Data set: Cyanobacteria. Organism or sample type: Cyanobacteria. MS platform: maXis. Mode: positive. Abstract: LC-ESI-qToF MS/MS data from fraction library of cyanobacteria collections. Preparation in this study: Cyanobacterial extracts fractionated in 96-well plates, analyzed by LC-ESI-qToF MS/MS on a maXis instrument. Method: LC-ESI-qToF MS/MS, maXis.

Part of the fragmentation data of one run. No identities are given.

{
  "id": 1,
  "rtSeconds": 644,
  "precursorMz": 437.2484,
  "peakList": [[435.2987,70],[435.2216,54],[434.2861,100],[434.2539,52],[434.2029,48],[395.3340,53],[371.1559,53],[322.0171,46],[320.8624,54],[270.9778,53],[184.8758,46],[171.1149,55],[149.0237,53],[129.9880,52]]
}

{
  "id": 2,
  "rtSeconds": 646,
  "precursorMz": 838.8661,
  "peakList": [[835.6833,10],[772.4888,12],[771.4820,13],[770.8558,12],[703.8810,11],[702.8622,23],[634.8779,14],[567.8840,13],[566.8842,50],[494.5557,12],[430.9153,15],[362.9311,17],[226.9530,100],[146.9803,9]]
}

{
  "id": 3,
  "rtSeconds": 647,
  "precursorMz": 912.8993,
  "peakList": [[909.8101,6],[909.6503,6],[556.2673,4],[497.5818,5],[496.5677,15],[495.5660,50],[494.5640,100],[362.9232,15],[362.8815,5],[337.1909,5],[320.8575,5],[265.9627,8],[226.9510,11],[158.9630,7]]
}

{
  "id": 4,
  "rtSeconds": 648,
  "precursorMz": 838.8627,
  "peakList": [[835.5456,12],[772.4851,12],[702.8673,49],[634.8740,22],[566.8843,42],[498.9029,16],[430.9203,38],[362.9246,29],[294.9452,14],[265.9564,18],[263.1952,12],[227.9533,16],[226.9507,100],[158.9618,45]]
}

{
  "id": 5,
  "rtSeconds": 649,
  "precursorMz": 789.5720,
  "peakList": [[787.4528,43],[786.5762,48],[729.5211,93],[617.4086,62],[515.8858,63],[498.9031,52],[430.9158,53],[362.9205,47],[297.1000,58],[279.0896,100],[265.9581,52],[243.9343,57],[226.9505,85],[221.1676,50]]
}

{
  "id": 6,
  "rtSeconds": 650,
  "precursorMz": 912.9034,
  "peakList": [[566.8786,4],[496.5727,7],[495.5683,38],[494.5648,100],[492.5752,4],[478.0508,4],[448.9116,4],[437.8572,4],[430.9096,5],[427.2902,4],[401.9380,4],[390.2108,4],[292.9526,4],[226.9506,12]]
}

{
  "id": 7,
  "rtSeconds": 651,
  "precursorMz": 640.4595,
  "peakList": [[638.5952,61],[637.4261,54],[606.4225,53],[600.7266,55],[576.8914,56],[569.3093,100],[504.8721,49],[494.5599,49],[421.2314,55],[354.3080,56],[261.1391,50],[198.9820,52],[197.9671,52],[158.9626,49]]
}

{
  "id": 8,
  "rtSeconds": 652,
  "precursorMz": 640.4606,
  "peakList": [[638.4035,45],[573.3358,47],[570.3140,48],[554.8271,43],[520.5762,44],[471.1700,49],[388.7810,46],[354.8477,46],[349.1872,43],[340.3594,55],[337.9295,44],[226.9487,86],[226.0838,46],[129.9857,100]]
}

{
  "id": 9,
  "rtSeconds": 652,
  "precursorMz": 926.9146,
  "peakList": [[923.9979,19],[923.5204,11],[923.0170,49],[922.0057,19],[860.5618,11],[607.2713,16],[565.2383,10],[516.0047,9],[496.5779,16],[495.5650,61],[494.5647,100],[362.9195,17],[242.9374,10],[226.9513,24]]
}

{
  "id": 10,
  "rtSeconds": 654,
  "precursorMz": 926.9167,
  "peakList": [[924.0127,7],[923.0139,28],[922.0034,13],[860.5256,6],[654.2950,6],[653.3006,6],[644.2030,7],[503.2417,5],[496.5698,8],[495.5683,44],[494.5653,100],[299.1917,7],[226.9508,12],[158.9638,7]]
}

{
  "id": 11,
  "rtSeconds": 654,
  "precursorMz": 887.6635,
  "peakList": [[885.3359,9],[636.8723,8],[609.2670,9],[566.9024,11],[459.3998,8],[457.3170,14],[456.3176,46],[455.3104,100],[368.9728,8],[365.1371,8],[362.9205,9],[226.9506,22],[208.1416,9],[158.9661,20]]
}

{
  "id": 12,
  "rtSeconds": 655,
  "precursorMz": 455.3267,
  "peakList": [[453.7908,64],[453.5322,52],[453.2188,100],[452.7951,54],[419.7382,52],[419.2124,55],[387.2798,61],[381.4197,57],[352.2921,51],[322.9752,69],[321.8710,52],[315.1469,48],[184.8902,53],[175.0107,47]]
}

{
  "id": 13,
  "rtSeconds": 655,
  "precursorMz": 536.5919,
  "peakList": [[534.3186,57],[533.3198,66],[520.6492,56],[455.3098,59],[392.8375,53],[284.2975,79],[265.9647,100],[262.9144,53],[253.8299,61],[226.9489,87],[197.9757,54],[186.1913,56],[158.9634,53],[152.1399,54]]
}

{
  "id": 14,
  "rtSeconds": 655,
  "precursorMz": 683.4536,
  "peakList": [[627.5419,74],[616.2496,51],[614.3313,81],[526.2360,49],[451.8639,49],[311.2921,49],[282.2777,48],[273.0985,51],[257.1349,58],[247.1025,51],[226.9512,100],[158.9661,51],[150.1264,92],[135.1018,46]]
}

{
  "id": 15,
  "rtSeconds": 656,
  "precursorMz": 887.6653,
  "peakList": [[882.6142,10],[609.2857,11],[498.9294,10],[457.3118,10],[456.3137,19],[455.3123,100],[441.3051,12],[419.2450,12],[346.7929,9],[337.1729,11],[325.0959,10],[310.9364,11],[265.9695,12],[226.9535,16]]
}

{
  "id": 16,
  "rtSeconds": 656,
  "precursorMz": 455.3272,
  "peakList": [[453.7998,62],[453.2093,66],[441.3090,69],[417.0675,63],[413.2583,100],[392.9437,75],[389.8687,68],[386.2542,68],[352.2881,73],[319.9100,66],[316.9624,69],[315.1553,96],[186.8925,68],[184.8877,60]]
}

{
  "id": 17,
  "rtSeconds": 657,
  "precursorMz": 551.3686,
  "peakList": [[506.4699,40],[482.2649,52],[481.2575,100],[299.0504,42],[289.1431,40],[276.1588,53],[254.1437,43],[226.9854,42],[226.9464,59],[225.0526,41],[217.0756,42],[197.9784,65],[130.1537,51],[122.0978,73]]
}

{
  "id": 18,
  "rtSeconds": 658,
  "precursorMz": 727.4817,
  "peakList": [[725.6720,61],[685.4400,100],[647.0270,63],[557.0750,63],[546.7705,62],[441.2881,63],[431.8640,65],[423.2681,76],[414.0735,82],[304.0718,63],[226.9506,80],[184.8938,70],[173.1227,61],[158.9668,65]]
}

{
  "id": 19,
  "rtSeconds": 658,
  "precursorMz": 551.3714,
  "peakList": [[529.9950,70],[525.0812,61],[519.2830,66],[487.2143,61],[485.2919,100],[481.2602,93],[402.3010,62],[380.9299,63],[298.3591,69],[287.1635,62],[243.1205,66],[230.8989,63],[226.9494,69],[171.0551,70]]
}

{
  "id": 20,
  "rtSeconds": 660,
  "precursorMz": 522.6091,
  "peakList": [[520.5129,19],[519.3354,16],[519.2974,16],[519.2361,15],[456.8542,17],[456.3189,42],[456.2784,15],[455.3113,100],[287.1468,19],[271.9748,15],[184.8877,17],[158.9728,19],[148.0972,14],[94.0623,14]]
}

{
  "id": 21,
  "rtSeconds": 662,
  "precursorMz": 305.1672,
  "peakList": [[303.1399,100],[303.1084,68],[227.0183,25],[204.0615,26],[168.8084,22],[163.0788,38],[150.1287,35],[126.0945,25]]
}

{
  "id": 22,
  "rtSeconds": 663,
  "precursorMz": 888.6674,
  "peakList": [[885.6199,8],[884.6069,12],[609.4600,8],[607.2925,14],[495.5722,10],[494.5682,14],[474.3243,8],[461.3208,8],[456.3148,38],[455.3134,100],[430.9113,11],[272.2307,9],[226.9465,41],[158.9626,13]]
}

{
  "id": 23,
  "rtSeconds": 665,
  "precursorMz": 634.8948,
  "peakList": [[633.3800,15],[587.0270,13],[569.3112,12],[498.9003,30],[430.9127,65],[401.9383,15],[363.9268,19],[362.9267,100],[311.3017,23],[272.7008,15],[265.9663,29],[227.0337,15],[226.9508,79],[158.9660,25]]
}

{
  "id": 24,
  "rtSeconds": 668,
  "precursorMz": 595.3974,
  "peakList": [[593.3583,46],[549.3333,31],[526.3638,33],[525.4373,36],[525.2851,100],[511.4448,32],[432.8288,37],[362.9652,39],[362.9316,37],[282.3179,43],[254.2916,30],[226.9548,61],[221.1439,34],[213.0192,38]]
}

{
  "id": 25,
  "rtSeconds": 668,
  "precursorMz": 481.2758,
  "peakList": [[479.2507,29],[455.2885,18],[443.3005,17],[442.3011,37],[441.2967,100],[415.0057,19],[414.4950,20],[414.1264,20],[348.1990,17],[339.1491,18],[316.0740,17],[301.9727,22],[278.1004,23],[203.1502,19]]
}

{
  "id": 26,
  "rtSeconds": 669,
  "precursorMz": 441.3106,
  "peakList": [[439.5143,49],[439.3470,85],[439.2805,56],[439.2333,52],[438.7699,68],[438.2374,90],[409.2567,50],[399.2433,49],[372.1664,100],[371.1609,49],[315.1583,60],[306.9002,57],[286.3105,61],[216.9146,50]]
}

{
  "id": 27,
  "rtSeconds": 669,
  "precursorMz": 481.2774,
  "peakList": [[479.3074,22],[452.7910,37],[447.7741,22],[441.3014,100],[413.2643,21],[413.1794,21],[373.2091,22],[352.1017,21],[312.0851,22],[293.1742,24],[289.1806,21],[275.1628,22],[226.9527,22],[146.0001,24]]
}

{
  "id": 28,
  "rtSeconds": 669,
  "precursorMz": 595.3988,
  "peakList": [[593.5155,83],[593.3787,58],[592.3906,52],[559.3041,61],[525.2921,100],[492.5431,56],[335.3411,51],[266.1675,55],[247.1276,52],[226.9557,85],[197.9926,72],[146.0362,52],[142.0594,63],[120.9896,56]]
}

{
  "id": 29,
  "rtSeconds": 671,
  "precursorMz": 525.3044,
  "peakList": [[523.5939,65],[523.2831,40],[522.5984,100],[494.2726,34],[479.1173,34],[456.3130,47],[455.3194,68],[454.9742,38],[388.8557,30],[320.8625,54],[307.2102,31],[250.9558,31],[214.0195,41],[129.9971,29]]
}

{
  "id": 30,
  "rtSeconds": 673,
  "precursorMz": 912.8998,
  "peakList": [[910.6567,8],[909.8720,7],[841.9020,6],[496.5714,15],[495.5682,42],[494.5663,100],[437.1824,10],[430.9154,10],[350.1584,6],[335.2458,8],[300.9599,8],[226.9475,12],[195.0990,8],[161.0571,6]]
}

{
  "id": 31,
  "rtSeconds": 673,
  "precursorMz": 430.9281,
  "peakList": [[429.3712,16],[429.3197,22],[429.1638,7],[391.2959,7],[320.8696,7],[312.2925,6],[311.2957,18],[294.9459,8],[227.9592,8],[226.9511,100],[158.9610,18],[149.0197,12],[139.0156,10],[115.0763,7]]
}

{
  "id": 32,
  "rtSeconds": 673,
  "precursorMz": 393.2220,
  "peakList": [[391.1988,47],[391.1503,66],[390.2518,44],[375.2526,38],[309.1137,45],[257.9296,42],[243.9401,43],[226.9509,100],[222.1123,42],[189.0861,40],[175.9568,36],[158.9655,50],[158.0179,36],[52.9453,36]]
}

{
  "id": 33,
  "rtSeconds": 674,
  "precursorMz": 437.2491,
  "peakList": [[435.2196,53],[435.1787,36],[435.1455,36],[434.2995,90],[397.0131,39],[392.1783,41],[371.1592,37],[307.1295,47],[304.9744,52],[300.9597,37],[252.8791,36],[236.9812,36],[184.8923,100],[142.1658,40]]
}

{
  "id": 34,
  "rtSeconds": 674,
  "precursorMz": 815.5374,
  "peakList": [[813.5334,87],[812.6243,49],[729.5882,41],[535.2549,44],[494.5712,44],[465.2999,38],[362.9256,74],[279.0930,37],[270.9781,44],[233.0811,34],[226.9487,100],[207.0997,34],[174.9340,37],[158.9662,40]]
}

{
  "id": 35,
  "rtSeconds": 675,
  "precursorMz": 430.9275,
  "peakList": [[429.3730,6],[429.3136,20],[429.2697,10],[428.3433,7],[427.2772,5],[415.2887,5],[415.2545,12],[397.7430,6],[345.2338,5],[227.9529,5],[226.9513,100],[171.0444,5],[158.9653,27],[149.0220,8]]
}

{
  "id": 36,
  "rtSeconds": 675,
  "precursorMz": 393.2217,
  "peakList": [[391.2448,41],[390.1945,43],[355.2298,45],[333.2081,43],[323.1677,40],[247.1239,43],[230.7636,49],[226.9584,44],[158.9615,100],[156.9939,53],[150.1334,43],[129.9833,42],[123.9404,55],[122.8792,58]]
}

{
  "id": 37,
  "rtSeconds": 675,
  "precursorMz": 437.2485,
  "peakList": [[435.2915,51],[434.2893,100],[371.1573,54],[364.2927,61],[344.3321,64],[321.8722,54],[320.8598,65],[305.1656,76],[252.8791,51],[233.0821,50],[226.9521,59],[189.0231,50],[166.0888,59],[149.0251,55]]
}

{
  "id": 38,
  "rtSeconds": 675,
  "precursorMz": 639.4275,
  "peakList": [[637.5303,59],[637.4929,66],[637.3702,65],[569.3068,100],[553.2881,63],[327.1870,55],[320.8643,55],[284.2751,58],[283.2626,82],[256.2416,54],[227.9473,59],[226.9555,98],[197.0859,58],[158.9620,81]]
}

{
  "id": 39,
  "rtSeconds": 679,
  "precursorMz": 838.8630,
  "peakList": [[702.8610,12],[634.8739,14],[566.8865,16],[498.9041,13],[494.5646,10],[468.2716,7],[430.9158,23],[362.9229,12],[305.1903,7],[294.9405,8],[269.2313,8],[226.9505,100],[197.9769,7],[158.9621,16]]
}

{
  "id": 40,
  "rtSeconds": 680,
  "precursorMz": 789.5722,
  "peakList": [[787.4588,37],[786.5834,31],[730.5237,48],[729.5281,52],[617.3948,39],[515.8872,33],[477.3111,40],[430.9180,32],[362.9258,56],[279.0879,100],[261.0690,34],[233.0807,57],[226.9542,56],[158.9633,65]]
}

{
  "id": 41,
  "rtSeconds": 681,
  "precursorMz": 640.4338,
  "peakList": [[638.6075,38],[638.2271,74],[570.3107,36],[506.2370,29],[494.5680,30],[473.1809,50],[420.2314,30],[371.1892,34],[369.0719,29],[283.2633,100],[270.9811,41],[240.2617,30],[233.1310,31],[129.9944,39]]
}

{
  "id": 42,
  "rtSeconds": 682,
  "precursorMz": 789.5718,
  "peakList": [[730.5312,27],[729.5384,24],[617.4039,34],[447.9110,20],[362.9311,23],[298.1003,18],[297.0983,30],[280.0903,22],[279.0861,100],[253.1136,19],[242.9281,19],[233.0797,18],[226.9503,54],[215.0703,38]]
}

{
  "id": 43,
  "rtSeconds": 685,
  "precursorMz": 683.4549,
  "peakList": [[681.5648,24],[680.5347,21],[650.4179,22],[475.3781,50],[474.3798,34],[456.3661,23],[447.3533,27],[446.3489,100],[429.0865,33],[428.3494,23],[236.1502,69],[226.9510,32],[209.0353,22],[150.1292,21]]
}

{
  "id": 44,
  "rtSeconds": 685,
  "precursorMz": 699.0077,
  "peakList": [[697.4452,21],[696.6458,21],[640.4728,14],[591.3799,35],[566.8954,25],[498.9033,23],[439.2713,12],[430.9131,43],[362.9264,21],[253.0715,16],[250.9936,12],[226.9519,100],[181.0808,14],[158.9634,21]]
}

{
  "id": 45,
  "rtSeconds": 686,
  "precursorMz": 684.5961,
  "peakList": [[681.4016,41],[494.5659,22],[475.3803,27],[474.3767,42],[456.3713,28],[447.3508,36],[446.3468,100],[429.0975,23],[359.0229,24],[236.1516,100],[226.9505,49],[158.9616,27],[150.1280,48],[144.1013,27]]
}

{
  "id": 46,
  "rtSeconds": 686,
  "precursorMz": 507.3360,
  "peakList": [[505.5455,43],[505.3299,57],[504.8464,36],[469.3323,100],[441.2925,62],[439.1507,68],[437.2387,80],[430.9298,42],[374.8866,32],[374.7132,34],[364.1751,47],[270.2737,50],[234.9942,36],[232.8999,40]]
}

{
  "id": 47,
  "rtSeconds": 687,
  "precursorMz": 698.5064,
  "peakList": [[691.9897,16],[681.5279,17],[633.8749,15],[591.3812,17],[566.8920,26],[551.3903,17],[498.8993,15],[439.2690,22],[430.9130,65],[362.9260,20],[253.0744,14],[226.9498,100],[158.9623,31],[135.1178,16]]
}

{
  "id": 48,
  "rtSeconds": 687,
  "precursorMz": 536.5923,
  "peakList": [[534.5665,20],[534.3609,23],[472.3457,19],[401.9211,19],[363.7919,20],[336.9388,21],[333.9500,19],[284.2948,59],[265.9597,100],[264.2712,19],[263.1272,22],[199.0916,20],[129.9872,35],[122.0952,39]]
}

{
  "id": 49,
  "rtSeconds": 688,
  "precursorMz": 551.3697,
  "peakList": [[534.5219,39],[504.2419,36],[503.2441,53],[481.2615,100],[465.2661,36],[464.5237,43],[425.2109,52],[329.1992,37],[265.9614,58],[254.2803,45],[184.2060,46],[164.0843,35],[159.9654,44],[142.0616,50]]
}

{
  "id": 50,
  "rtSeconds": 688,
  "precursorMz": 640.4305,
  "peakList": [[638.6769,39],[638.5996,51],[575.3629,35],[570.3112,40],[569.2977,100],[437.8736,40],[437.1867,34],[371.1554,40],[365.2738,36],[353.1029,36],[284.8076,34],[284.2704,44],[281.2441,42],[242.9188,35]]
}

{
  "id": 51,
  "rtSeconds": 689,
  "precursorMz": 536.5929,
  "peakList": [[492.5367,38],[473.2197,37],[470.9366,38],[469.3443,38],[451.7957,35],[430.9094,35],[336.8401,37],[284.2968,100],[282.2808,39],[267.9722,38],[265.9647,82],[210.1156,47],[122.0996,36],[112.1133,37]]
}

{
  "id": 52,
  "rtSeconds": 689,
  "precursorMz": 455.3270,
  "peakList": [[453.7818,80],[453.2099,66],[452.5107,80],[413.2686,97],[393.3460,62],[388.2082,66],[366.1718,72],[338.8373,74],[326.1586,100],[304.1828,66],[275.1146,64],[228.2644,62],[226.9464,64],[175.0184,80]]
}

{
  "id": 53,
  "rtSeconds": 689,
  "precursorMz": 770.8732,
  "peakList": [[770.8723,14],[703.5017,39],[634.8745,33],[591.3800,17],[566.8950,38],[498.8986,63],[422.8790,14],[362.9283,25],[294.9415,17],[226.9512,100],[158.9621,30],[129.9887,16],[90.9747,14],[67.9188,14]]
}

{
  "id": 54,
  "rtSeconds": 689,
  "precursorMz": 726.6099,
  "peakList": [[722.5093,47],[685.4364,76],[524.8135,63],[456.3120,42],[439.2684,76],[328.1442,45],[282.1437,45],[258.1728,54],[253.0697,100],[247.2118,44],[243.1700,50],[206.9945,40],[181.0508,59],[129.9879,43]]
}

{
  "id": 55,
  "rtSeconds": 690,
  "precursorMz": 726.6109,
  "peakList": [[722.5020,82],[657.4001,67],[469.3789,63],[420.8762,85],[395.0293,73],[350.9596,63],[327.1504,68],[325.3433,64],[228.9625,62],[226.9535,100],[191.0782,76],[190.0618,60],[182.0488,67],[181.0888,68]]
}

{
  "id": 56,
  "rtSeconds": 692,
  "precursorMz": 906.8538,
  "peakList": [[906.8569,14],[904.5628,20],[903.5653,29],[839.4880,17],[838.8265,18],[770.8495,41],[702.8549,14],[634.8762,13],[494.5667,43],[430.9139,32],[362.9291,30],[294.9408,18],[226.9499,100],[158.9627,16]]
}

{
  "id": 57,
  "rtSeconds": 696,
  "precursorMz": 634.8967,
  "peakList": [[632.4058,15],[591.2866,14],[569.3141,36],[520.5897,12],[498.8996,20],[433.5118,11],[430.9108,70],[402.9318,11],[362.9254,100],[308.2084,12],[227.9573,12],[226.9535,60],[158.9621,27],[122.0974,14]]
}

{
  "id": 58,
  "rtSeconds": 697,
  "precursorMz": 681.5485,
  "peakList": [[679.5031,23],[474.3741,17],[456.8350,20],[447.3484,26],[446.3449,100],[428.3366,30],[327.1585,18],[270.9810,17],[253.0695,32],[236.1512,38],[226.9510,22],[221.0815,28],[158.9651,24],[129.9970,17]]
}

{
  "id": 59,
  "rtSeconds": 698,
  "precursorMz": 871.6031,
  "peakList": [[868.5449,14],[803.0034,13],[799.6754,22],[594.2759,16],[593.2802,42],[592.2680,21],[566.8946,16],[494.5661,18],[469.9222,15],[455.3179,19],[430.9111,44],[362.9247,20],[265.9551,14],[226.9526,100]]
}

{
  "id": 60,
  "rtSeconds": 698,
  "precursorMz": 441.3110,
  "peakList": [[439.2370,44],[438.7856,40],[438.2371,100],[423.4437,46],[371.1599,42],[357.1378,47],[351.1942,55],[348.4100,43],[301.1289,54],[217.1047,44],[195.2073,41],[173.0833,39],[122.0995,39],[117.0919,39]]
}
